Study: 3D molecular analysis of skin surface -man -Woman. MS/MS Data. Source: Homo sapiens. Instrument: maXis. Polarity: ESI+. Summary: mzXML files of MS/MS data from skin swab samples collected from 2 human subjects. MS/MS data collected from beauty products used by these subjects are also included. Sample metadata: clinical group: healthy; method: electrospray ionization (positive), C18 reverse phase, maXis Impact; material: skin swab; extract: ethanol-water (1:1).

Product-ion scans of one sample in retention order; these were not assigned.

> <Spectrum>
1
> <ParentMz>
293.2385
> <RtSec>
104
peak_mz  I(rel)
113.0810  30
123.0439  52
134.0840  26
137.0033  30
139.0407  40
142.1000  29
142.1238  31
149.9952  30
161.1360  42
165.0551  43
165.0883  59
179.0680  65
190.9664  37
199.0954  42
204.8908  27
207.0644  41
247.9840  34
250.0788  33
273.2090  31
291.0843  99
291.1084  31
293.2417  100

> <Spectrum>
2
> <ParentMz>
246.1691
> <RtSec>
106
peak_mz  I(rel)
101.9719  22
130.0792  45
131.0024  38
134.9449  36
161.0122  23
165.0167  43
172.9716  41
181.0494  34
188.0678  24
212.1555  58
213.0028  39
214.1691  37
229.1146  31
244.0943  33
244.2218  27
246.1677  100

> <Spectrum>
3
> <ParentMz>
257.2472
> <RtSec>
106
peak_mz  I(rel)
117.0946  72
131.0475  53
143.8824  52
165.0832  34
184.9531  48
194.7944  6
201.1816  19
211.1277  54
217.2000  36
220.0130  35
221.0847  60
227.9533  41
237.0321  61
239.1503  99
240.1553  100

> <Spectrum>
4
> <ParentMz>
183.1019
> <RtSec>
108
peak_mz  I(rel)
74.9847  23
105.0373  34
112.8442  34
113.9674  32
128.9830  39
133.0238  31
137.1315  12
141.9568  100
155.0711  32
163.0796  33
165.0971  57
181.0789  43

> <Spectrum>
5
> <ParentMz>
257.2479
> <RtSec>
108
peak_mz  I(rel)
146.0607  41
157.1244  13
166.9860  32
186.9397  34
190.9748  42
195.0668  38
195.0880  52
221.1837  43
237.1640  69
239.0311  53
239.1515  100
240.1524  41

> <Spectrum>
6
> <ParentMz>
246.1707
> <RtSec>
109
peak_mz  I(rel)
133.0973  34
141.9578  33
143.0125  25
144.1118  33
153.0870  26
187.0952  64
188.0188  35
212.1412  50
217.1268  30
219.7830  4
229.1629  19
244.2656  31
246.1692  100

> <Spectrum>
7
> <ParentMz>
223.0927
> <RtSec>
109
peak_mz  I(rel)
116.9979  31
123.0786  25
130.9707  21
141.9627  27
142.0528  33
153.0650  35
154.9048  37
157.9914  37
163.0747  42
167.1431  33
172.1118  31
177.0553  21
182.0553  41
182.9641  33
189.1286  29
195.1198  27
202.9473  29
221.0715  34
223.0909  100

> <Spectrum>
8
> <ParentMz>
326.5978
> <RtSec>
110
peak_mz  I(rel)
102.9451  39
110.9832  100
115.0835  74
173.1342  89
179.0789  74
199.0873  81
223.0941  81
235.1122  81
240.0941  96
255.7380  59
265.1347  89
267.2618  76
281.0679  61
281.1747  72
283.2643  74
285.2740  70
289.1258  94
309.0965  76

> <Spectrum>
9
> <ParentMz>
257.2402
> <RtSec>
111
peak_mz  I(rel)
117.0926  42
118.0378  49
136.0060  40
149.1338  28
151.1015  61
152.9714  43
156.9724  47
169.9801  34
173.9994  35
185.0021  38
195.0974  42
196.0578  39
196.0996  100
197.0315  25
199.7646  20
200.1107  20
200.8913  14
237.9034  43
239.1483  42
240.1513  34
255.1113  30
255.2607  33

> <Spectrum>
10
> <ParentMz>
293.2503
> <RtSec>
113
peak_mz  I(rel)
100.9657  33
106.8481  35
119.0540  36
123.0432  27
139.0376  61
143.0150  38
160.1333  100
161.1413  45
165.9565  34
179.0815  23
181.0603  33
188.0816  25
207.0761  30
220.8110  41
234.0544  30
247.1012  30
248.1127  45
249.0760  32
249.1043  41
255.2352  27
273.2126  30
281.0311  27

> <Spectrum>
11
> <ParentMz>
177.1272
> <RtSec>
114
peak_mz  I(rel)
113.9611  45
115.0835  66
128.9515  42
128.9899  45
130.1248  49
131.0208  80
135.0006  51
137.0804  55
158.9610  100
161.1236  49

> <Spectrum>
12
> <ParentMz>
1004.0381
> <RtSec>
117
peak_mz  I(rel)
228.0588  22
324.0991  20
410.1927  23
448.7833  22
475.1342  14
497.0986  17
501.1714  24
521.9617  25
612.0240  23
618.0305  17
695.0175  22
727.7288  19
777.9814  23
835.7930  23
881.7103  22
893.1763  16
943.9279  13
943.9875  100
944.9904  31
945.0841  26
945.5186  20
948.8812  15
